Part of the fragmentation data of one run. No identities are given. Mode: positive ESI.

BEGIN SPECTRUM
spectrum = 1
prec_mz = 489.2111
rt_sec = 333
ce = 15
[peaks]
314.1337=100
315.1240=57
197.1338=56
245.0631=55
316.0353=55
208.8463=53
310.0657=53
219.0659=50
429.0845=47
268.8843=45
313.2276=45
107.0877=44
216.1158=44
295.1165=44
312.1261=44
246.0933=42
251.1300=42
464.7377=42
294.1038=41
175.0075=36
272.0938=36
334.0911=36
191.0348=35
251.0398=35
356.8530=35
433.2469=35
285.1326=33
321.9007=33
365.1494=33
242.1879=32
295.1313=32
151.0230=30
229.0781=30
311.1570=30
223.1672=29
226.9870=29
END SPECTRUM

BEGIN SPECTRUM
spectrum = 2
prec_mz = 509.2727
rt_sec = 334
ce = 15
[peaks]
509.2718=100
336.1167=8
476.5482=8
373.3786=7
159.8312=6
300.9003=6
303.1468=6
472.6710=6
421.2722=6
117.0675=5
393.8057=5
413.9946=5
353.7172=5
231.8991=5
474.9569=5
224.0889=5
469.1819=5
136.0575=5
408.8380=5
479.9774=5
333.0721=5
358.2970=5
371.1277=5
277.8397=4
278.0986=4
300.1747=4
145.1015=4
180.1621=4
380.3965=4
389.8602=4
427.7816=4
499.1033=4
450.3394=4
261.3154=4
330.1237=4
374.3403=4
END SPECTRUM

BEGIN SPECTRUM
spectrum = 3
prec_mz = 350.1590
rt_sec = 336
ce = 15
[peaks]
125.0237=100
142.0753=29
305.8527=24
105.1057=22
163.0744=22
285.1004=22
201.8967=19
272.8856=19
195.1163=18
227.0694=18
128.0615=16
142.0631=16
217.8416=15
177.0598=14
191.0832=14
207.0677=14
183.1148=12
194.0967=12
234.9858=12
272.8529=12
126.0276=12
231.0917=12
159.1135=11
189.0554=11
280.0994=11
184.1117=10
240.8242=10
251.8757=10
269.0743=10
END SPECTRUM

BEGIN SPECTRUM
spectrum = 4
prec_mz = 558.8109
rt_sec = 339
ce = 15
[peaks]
161.0362=100
414.9968=83
267.1236=78
383.2344=76
265.0719=74
256.0970=70
316.2012=70
439.0757=70
523.1854=70
385.1252=67
434.9543=67
513.6855=67
122.0745=65
205.0734=65
250.0197=63
318.1125=63
110.0733=61
258.1433=61
386.2565=61
222.1984=59
387.2132=59
231.0862=57
400.4459=54
422.1238=54
100.1170=52
338.9989=52
393.7021=52
395.6903=52
475.3536=52
201.0618=50
254.1494=50
422.3457=50
138.0637=48
294.2425=48
459.2793=48
459.4666=48
END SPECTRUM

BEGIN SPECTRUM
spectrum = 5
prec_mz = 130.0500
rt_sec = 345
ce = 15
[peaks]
115.9664=100
END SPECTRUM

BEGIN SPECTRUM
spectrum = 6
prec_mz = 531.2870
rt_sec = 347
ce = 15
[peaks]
531.2834=100
316.1210=20
357.1980=10
354.2693=8
413.4047=7
359.1250=5
153.0604=4
336.1001=4
243.0639=4
295.0829=4
355.1049=4
335.0910=4
316.1123=4
323.0808=4
350.1335=4
135.0964=3
492.1609=3
229.1062=3
344.1508=3
354.1338=3
423.9132=3
103.0105=3
167.0070=3
173.9699=3
233.2110=3
239.1784=3
277.0499=3
329.0971=3
393.2120=3
444.0358=3
249.1450=3
278.1732=3
357.1216=3
159.1189=3
240.0783=3
321.9128=3
END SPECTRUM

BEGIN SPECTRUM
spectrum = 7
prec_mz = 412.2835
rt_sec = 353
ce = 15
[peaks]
119.0869=100
237.1460=75
132.9601=70
332.1888=61
200.0314=60
314.7962=60
107.0856=59
328.7936=59
189.2043=51
113.9413=50
221.1536=49
371.1281=49
235.1337=46
277.1911=46
412.2890=46
105.0708=46
123.0725=45
123.1198=45
147.0118=44
213.0911=43
112.0739=41
221.9380=41
242.0444=40
120.0882=37
129.0791=36
237.0879=36
146.0621=35
178.0184=35
264.0636=35
288.1189=35
166.1202=34
177.1593=34
340.1065=34
371.0496=34
395.0817=34
128.0637=32
END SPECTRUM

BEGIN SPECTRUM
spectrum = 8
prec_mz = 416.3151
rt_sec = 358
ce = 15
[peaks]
416.3148=100
342.2776=1
345.2985=1
END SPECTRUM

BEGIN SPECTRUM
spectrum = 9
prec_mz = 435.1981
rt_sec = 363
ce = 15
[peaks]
259.1471=100
314.1065=28
135.0837=26
402.4189=23
315.1103=23
360.8525=21
235.0690=19
201.1644=18
320.3262=18
143.9526=17
371.0937=17
205.1584=16
335.1202=16
257.1473=15
258.1541=15
111.0330=14
190.0875=14
360.1304=14
264.0455=14
212.0627=13
268.9467=13
340.1736=13
425.6534=13
435.1953=13
261.1051=13
218.1571=12
229.8741=12
308.1196=12
263.1255=11
275.1493=11
369.1919=11
175.0785=11
258.1154=11
258.1232=11
149.1067=10
216.9479=10
END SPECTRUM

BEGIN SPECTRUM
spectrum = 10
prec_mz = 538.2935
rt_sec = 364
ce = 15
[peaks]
538.2993=100
402.8900=41
486.2198=41
524.2575=41
218.0405=38
125.8608=32
327.1537=30
334.1578=30
509.2304=30
403.1057=27
228.8368=26
269.1904=26
461.2434=25
366.0858=24
498.2015=24
519.1926=24
242.0767=23
231.1761=23
363.2466=23
307.0801=22
382.9864=22
179.0025=20
362.1987=20
164.9944=20
187.1489=19
239.7331=19
249.1613=19
263.2222=19
496.1624=19
499.1331=19
169.1418=19
167.1072=19
259.0679=18
285.1586=18
302.1301=18
329.1405=18
END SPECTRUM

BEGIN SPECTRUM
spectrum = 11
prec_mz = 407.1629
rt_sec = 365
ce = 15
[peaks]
189.0533=100
231.0591=96
109.1006=88
179.0873=79
235.0967=78
205.0159=72
266.0692=70
317.1038=69
100.0763=67
105.0708=67
195.1153=64
141.0188=60
235.1329=49
235.2634=48
169.0338=46
233.1495=46
269.1367=46
162.0659=45
219.0691=45
217.1196=43
233.1195=43
250.0820=43
279.1527=43
367.1612=43
371.2052=43
233.0261=42
234.0314=42
133.0647=40
149.0607=39
183.1013=37
201.1607=37
211.1450=37
231.1316=37
264.0737=37
171.1188=36
182.0255=36
END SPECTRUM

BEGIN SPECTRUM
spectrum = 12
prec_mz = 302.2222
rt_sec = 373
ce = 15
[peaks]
131.0854=100
175.1100=80
129.0679=52
143.0842=50
105.0710=45
120.0833=44
128.0622=39
142.0770=35
176.1135=33
159.0500=32
147.1201=32
161.0979=31
199.1476=31
302.2245=29
119.0875=29
160.0786=29
187.1488=29
194.8693=28
241.1949=28
180.1005=27
154.0780=27
162.1214=27
159.1164=26
109.1002=25
230.1158=24
163.1528=24
169.1000=23
186.1316=23
126.0251=22
146.0786=21
149.0993=21
200.0837=20
227.0923=20
201.1649=20
159.0720=19
189.1104=19
END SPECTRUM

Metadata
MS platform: Waters SYNAPT G2-S
